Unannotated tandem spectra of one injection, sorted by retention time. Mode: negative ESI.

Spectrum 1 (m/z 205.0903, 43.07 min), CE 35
  mz:160.9797 int:38
  mz:187.0958 int:999

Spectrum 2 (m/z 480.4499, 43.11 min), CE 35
  mz:209.1335 int:262
  mz:264.8582 int:148
  mz:301.1007 int:500
  mz:348.9947 int:264
  mz:383.4280 int:455
  mz:392.2902 int:139
  mz:396.0704 int:85
  mz:400.0883 int:322
  mz:404.7501 int:174
  mz:418.8830 int:148
  mz:420.4258 int:94
  mz:421.0813 int:94
  mz:423.1471 int:85
  mz:433.3600 int:464
  mz:434.0287 int:512
  mz:435.2831 int:854
  mz:436.0846 int:112
  mz:436.7986 int:200
  mz:451.6601 int:277
  mz:462.1566 int:999
  mz:463.0986 int:559
  mz:471.3893 int:928

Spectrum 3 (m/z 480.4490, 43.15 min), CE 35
  mz:257.2161 int:109
  mz:339.4188 int:103
  mz:365.0556 int:270
  mz:388.0611 int:172
  mz:412.2104 int:95
  mz:413.3920 int:342
  mz:418.3915 int:80
  mz:433.9468 int:999
  mz:436.1971 int:111
  mz:444.2272 int:97
  mz:451.9779 int:196
  mz:459.9220 int:73
  mz:461.8438 int:464
  mz:464.5312 int:88

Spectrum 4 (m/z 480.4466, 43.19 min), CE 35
  mz:285.7661 int:253
  mz:288.6852 int:242
  mz:334.8922 int:139
  mz:391.0389 int:211
  mz:396.0543 int:288
  mz:400.9389 int:130
  mz:405.4135 int:180
  mz:412.0860 int:170
  mz:419.0477 int:98
  mz:434.1729 int:338
  mz:435.2517 int:586
  mz:436.2590 int:798
  mz:437.3034 int:128
  mz:444.4393 int:334
  mz:450.8362 int:190
  mz:461.8609 int:999
  mz:462.8344 int:381

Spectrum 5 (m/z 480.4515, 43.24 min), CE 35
  mz:192.0376 int:148
  mz:241.2426 int:217
  mz:363.2646 int:90
  mz:391.9127 int:158
  mz:393.1964 int:251
  mz:397.0461 int:132
  mz:412.1386 int:293
  mz:413.0934 int:141
  mz:418.3977 int:186
  mz:433.8365 int:81
  mz:435.0150 int:557
  mz:435.7556 int:623
  mz:441.0712 int:242
  mz:453.3849 int:293
  mz:457.2638 int:277
  mz:462.0189 int:999
  mz:463.3144 int:489
  mz:464.5119 int:141

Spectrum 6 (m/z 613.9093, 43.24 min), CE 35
  mz:426.3924 int:218
  mz:524.6174 int:575
  mz:525.6086 int:310
  mz:542.4387 int:614
  mz:546.0537 int:756
  mz:551.1246 int:402
  mz:559.2933 int:125
  mz:567.8388 int:999
  mz:568.5572 int:274
  mz:570.0794 int:403
  mz:585.2973 int:257
  mz:596.1036 int:374
  mz:599.6633 int:125
  mz:605.3431 int:797

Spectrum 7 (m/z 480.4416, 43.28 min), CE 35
  mz:258.2282 int:263
  mz:277.1847 int:263
  mz:281.1012 int:173
  mz:297.9823 int:702
  mz:330.7666 int:173
  mz:335.9522 int:313
  mz:364.1075 int:236
  mz:367.3317 int:429
  mz:374.8000 int:85
  mz:384.2574 int:211
  mz:407.1725 int:533
  mz:412.0535 int:147
  mz:412.9522 int:290
  mz:420.0770 int:422
  mz:420.9480 int:273
  mz:423.1342 int:146
  mz:423.8133 int:999
  mz:431.3399 int:352
  mz:434.2553 int:339
  mz:435.0589 int:252
  mz:436.0870 int:664
  mz:437.0246 int:273
  mz:441.2381 int:198
  mz:442.1854 int:185
  mz:444.1244 int:224
  mz:445.3206 int:738
  mz:448.7792 int:185
  mz:461.7829 int:170
  mz:462.8113 int:447
  mz:466.0731 int:329

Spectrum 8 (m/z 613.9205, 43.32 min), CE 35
  mz:374.3185 int:999
  mz:533.8772 int:442
  mz:553.4839 int:451
  mz:567.4474 int:621
  mz:570.5660 int:127
  mz:584.0656 int:188
  mz:595.3925 int:143

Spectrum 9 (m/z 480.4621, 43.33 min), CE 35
  mz:166.0024 int:279
  mz:219.9575 int:317
  mz:265.1342 int:154
  mz:269.1477 int:602
  mz:304.9840 int:120
  mz:345.9837 int:518
  mz:358.9571 int:430
  mz:393.2444 int:219
  mz:412.0358 int:347
  mz:423.8951 int:260
  mz:434.0108 int:422
  mz:435.4695 int:134
  mz:436.1007 int:219
  mz:437.0539 int:149
  mz:444.2770 int:177
  mz:460.8763 int:234
  mz:461.8290 int:999
  mz:463.0313 int:395
  mz:470.7833 int:289

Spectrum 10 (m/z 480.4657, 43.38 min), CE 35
  mz:195.2099 int:110
  mz:237.0932 int:160
  mz:303.7581 int:144
  mz:332.2267 int:172
  mz:333.9127 int:70
  mz:364.0115 int:87
  mz:373.9271 int:79
  mz:391.8375 int:78
  mz:396.6997 int:119
  mz:433.9479 int:999
  mz:435.2231 int:242
  mz:436.1158 int:94
  mz:437.0134 int:639
  mz:442.2714 int:110
  mz:461.9324 int:594
  mz:465.7209 int:167

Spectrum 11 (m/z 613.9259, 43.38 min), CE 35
  mz:399.3174 int:262
  mz:414.0454 int:189
  mz:423.1296 int:280
  mz:427.4563 int:428
  mz:434.2922 int:109
  mz:459.0014 int:315
  mz:505.3676 int:188
  mz:546.0466 int:679
  mz:570.5452 int:120
  mz:582.6728 int:445
  mz:595.9515 int:999
  mz:596.6652 int:120
  mz:599.6627 int:202

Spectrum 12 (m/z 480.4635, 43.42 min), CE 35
  mz:251.1620 int:119
  mz:257.8754 int:233
  mz:277.0493 int:190
  mz:332.9193 int:90
  mz:363.8638 int:111
  mz:365.2087 int:111
  mz:380.2236 int:126
  mz:384.0255 int:97
  mz:385.0941 int:111
  mz:396.1329 int:320
  mz:408.0804 int:171
  mz:422.3804 int:140
  mz:433.6594 int:309
  mz:434.3201 int:248
  mz:436.0673 int:936
  mz:437.3392 int:176
  mz:442.2269 int:132
  mz:444.5180 int:348
  mz:460.7374 int:226
  mz:461.9959 int:999
  mz:462.8390 int:283

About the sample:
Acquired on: LTQ-FT (Thermo Fisher Scientific)
Sample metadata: a blank or control run
Project: LC-MS analysis of parsley
